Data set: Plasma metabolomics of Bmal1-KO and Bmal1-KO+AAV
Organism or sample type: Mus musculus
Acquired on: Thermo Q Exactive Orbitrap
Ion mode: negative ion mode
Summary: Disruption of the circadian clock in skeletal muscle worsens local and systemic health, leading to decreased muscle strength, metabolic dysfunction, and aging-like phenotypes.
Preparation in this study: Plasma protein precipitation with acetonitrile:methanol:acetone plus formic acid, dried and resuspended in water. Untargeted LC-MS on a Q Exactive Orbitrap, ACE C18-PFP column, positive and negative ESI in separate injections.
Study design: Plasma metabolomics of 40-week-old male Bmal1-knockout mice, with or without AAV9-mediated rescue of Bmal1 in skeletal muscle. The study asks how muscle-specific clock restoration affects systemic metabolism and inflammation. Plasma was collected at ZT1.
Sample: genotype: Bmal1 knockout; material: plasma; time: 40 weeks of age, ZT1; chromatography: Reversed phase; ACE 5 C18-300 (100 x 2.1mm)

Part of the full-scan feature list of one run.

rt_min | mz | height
0.75 | 268.800 | 1.5e7
0.75 | 266.803 | 1.0e7
0.75 | 344.730 | 2.5e6
0.75 | 400.691 | 2.4e6
0.75 | 402.688 | 2.3e6
0.75 | 324.762 | 1.7e6
0.75 | 340.736 | 1.7e6
0.75 | 358.707 | 1.6e6
0.75 | 386.714 | 1.3e6
0.75 | 346.727 | 1.3e6
0.75 | 578.561 | 1.0e6
0.75 | 444.673 | 9.5e5
0.75 | 590.541 | 9.3e5
0.76 | 150.886 | 1.5e7
0.76 | 152.883 | 1.5e7
0.76 | 270.798 | 9.4e6
0.76 | 154.880 | 4.6e6
0.76 | 342.733 | 3.6e6
0.76 | 326.759 | 2.9e6
0.76 | 288.769 | 2.7e6
0.76 | 328.756 | 2.6e6
0.76 | 330.753 | 1.1e6
0.76 | 124.007 | 2.3e7
0.76 | 145.062 | 7.7e6
0.76 | 168.857 | 6.4e6
0.76 | 166.860 | 6.0e6
0.76 | 224.819 | 3.6e6
0.76 | 228.813 | 2.6e6
0.76 | 170.855 | 2.2e6
0.76 | 203.021 | 1.5e6
0.76 | 242.790 | 1.2e6
0.76 | 299.880 | 1.1e6
0.76 | 357.839 | 9.6e5
0.76 | 181.966 | 7.5e6
0.76 | 80.974 | 5.3e6
0.76 | 239.925 | 1.5e6
0.76 | 184.831 | 1.3e6
0.76 | 197.940 | 1.2e6
0.76 | 241.921 | 1.0e6
0.77 | 213.017 | 7.5e6
0.77 | 183.962 | 2.6e6
0.77 | 175.024 | 2.5e6
0.77 | 159.030 | 1.1e6
0.77 | 177.040 | 2.3e6
0.77 | 182.834 | 1.1e6
0.77 | 215.033 | 1.1e9
0.77 | 215.362 | 3.0e6
0.77 | 368.108 | 2.7e6
0.77 | 112.896 | 2.6e6
0.77 | 214.699 | 1.5e6
0.77 | 247.023 | 1.4e6
0.77 | 218.032 | 2.4e7
0.77 | 223.045 | 4.4e6
0.77 | 260.979 | 4.2e6
0.77 | 193.035 | 3.2e6
0.77 | 221.029 | 1.1e6
0.77 | 117.019 | 1.1e6
0.78 | 195.051 | 5.6e6
0.78 | 80.916 | 1.8e6
0.78 | 197.022 | 1.8e6
0.78 | 214.710 | 1.8e6
0.78 | 132.030 | 1.1e6
0.78 | 155.011 | 1.0e6
0.78 | 258.982 | 3.3e6
0.78 | 82.971 | 2.5e6
0.78 | 147.030 | 1.6e6
0.78 | 124.991 | 9.6e6
0.78 | 78.918 | 1.5e6
0.79 | 165.040 | 3.7e6
0.79 | 367.104 | 2.0e7
0.79 | 366.108 | 4.5e6
0.79 | 242.051 | 2.0e6
0.79 | 241.029 | 1.5e6
0.80 | 152.996 | 2.3e6
0.80 | 161.045 | 3.1e6
0.80 | 72.992 | 1.1e6
0.80 | 257.054 | 1.8e6
0.80 | 242.079 | 1.4e6
0.81 | 225.061 | 4.1e6
0.81 | 292.072 | 3.4e6
0.81 | 199.969 | 1.5e6
0.81 | 139.984 | 2.9e6
0.81 | 88.987 | 2.4e6
0.81 | 91.003 | 2.1e6
0.81 | 89.024 | 5.1e6
0.82 | 203.067 | 9.1e6
0.82 | 119.947 | 1.9e6
0.82 | 131.082 | 1.3e6
0.82 | 135.030 | 1.3e7
0.82 | 174.088 | 7.6e6
0.82 | 256.059 | 1.5e6
0.82 | 232.047 | 1.3e6
0.82 | 210.065 | 1.0e6
0.83 | 88.987 | 2.3e6
0.83 | 163.025 | 1.8e6
0.83 | 142.998 | 1.1e6
0.83 | 161.009 | 3.9e6
0.83 | 196.986 | 1.4e6
0.84 | 195.811 | 1.3e6
0.84 | 126.905 | 1.7e7
0.84 | 214.997 | 6.8e6
0.84 | 185.022 | 1.7e6
0.85 | 237.014 | 1.0e6
0.85 | 157.036 | 4.8e7
0.85 | 193.013 | 5.0e6
0.85 | 160.842 | 1.2e6
0.85 | 162.839 | 1.1e6
0.85 | 272.954 | 1.1e6
0.85 | 88.987 | 2.4e6
0.85 | 114.031 | 1.2e6
0.87 | 191.020 | 1.1e7
0.87 | 129.019 | 7.7e6
0.87 | 152.002 | 1.1e6
0.87 | 174.046 | 1.2e6
0.88 | 199.038 | 2.7e7
0.88 | 197.808 | 1.8e6
0.88 | 105.019 | 4.2e6
0.88 | 209.066 | 3.7e6
0.89 | 110.975 | 1.3e6
0.89 | 179.056 | 4.1e7
0.90 | 88.987 | 3.4e6
0.91 | 132.967 | 1.2e6
0.91 | 75.008 | 1.8e6
0.92 | 88.988 | 2.6e6
0.92 | 269.054 | 2.6e6
0.92 | 393.005 | 1.6e6
0.92 | 408.979 | 1.0e6
0.93 | 351.021 | 2.4e6
0.93 | 149.045 | 1.3e7
0.93 | 367.104 | 9.5e5
0.94 | 329.038 | 4.6e6
0.94 | 217.082 | 4.4e6
0.94 | 237.049 | 1.8e6
0.94 | 203.067 | 1.2e6
0.94 | 313.065 | 2.3e7
0.94 | 88.987 | 3.2e6
0.94 | 229.083 | 2.2e6
0.94 | 261.073 | 1.1e6
0.94 | 215.067 | 1.8e7
0.94 | 130.062 | 2.4e6
0.94 | 643.111 | 1.4e6
0.95 | 627.137 | 2.7e6
0.95 | 197.022 | 1.4e6
0.96 | 315.041 | 1.3e7
0.96 | 200.953 | 1.3e6
0.96 | 88.040 | 1.3e6
0.96 | 343.994 | 1.0e7
0.96 | 91.003 | 2.6e6
0.97 | 291.083 | 6.6e8
0.97 | 290.099 | 1.2e6
0.97 | 201.088 | 1.2e6
0.97 | 583.173 | 4.6e6
0.97 | 621.129 | 3.1e6
0.98 | 605.155 | 1.5e7
0.98 | 294.091 | 1.3e6
0.98 | 291.601 | 1.4e6
0.98 | 273.073 | 1.3e6
0.98 | 389.050 | 1.2e6
0.98 | 336.051 | 1.2e6
0.99 | 335.047 | 9.9e6
0.99 | 307.083 | 1.3e6
1.00 | 247.063 | 9.9e6
1.01 | 119.035 | 7.9e7
1.01 | 88.987 | 2.7e6
1.01 | 246.067 | 2.4e6
1.01 | 352.995 | 1.1e6
1.01 | 226.996 | 5.9e6
1.01 | 91.003 | 2.8e6
1.01 | 897.247 | 1.1e6
1.02 | 919.227 | 1.7e6
1.03 | 166.018 | 1.2e7
1.03 | 458.108 | 4.7e6
1.04 | 87.008 | 7.6e6
1.04 | 247.093 | 2.2e6
1.05 | 102.019 | 1.2e6
1.07 | 196.028 | 2.0e6
1.09 | 351.021 | 1.1e6
1.13 | 115.004 | 5.6e6
1.13 | 133.014 | 4.5e7
1.15 | 229.083 | 1.3e6
1.16 | 88.987 | 4.1e6
1.16 | 102.956 | 1.2e6
1.16 | 91.003 | 3.0e6
1.16 | 92.928 | 9.8e5
1.17 | 146.046 | 4.9e6
1.17 | 144.030 | 9.4e5
1.17 | 160.025 | 4.6e6
1.17 | 196.072 | 2.1e6
1.18 | 116.072 | 4.5e6
1.18 | 264.058 | 1.7e6
1.18 | 184.059 | 1.5e6
1.18 | 169.008 | 9.8e5
1.19 | 125.018 | 5.4e6
1.19 | 228.081 | 4.5e6
1.19 | 191.019 | 2.5e6
1.19 | 152.986 | 2.2e6
1.20 | 112.985 | 4.6e7
1.20 | 163.061 | 1.6e6
1.21 | 119.035 | 1.2e7
1.22 | 177.040 | 1.1e6
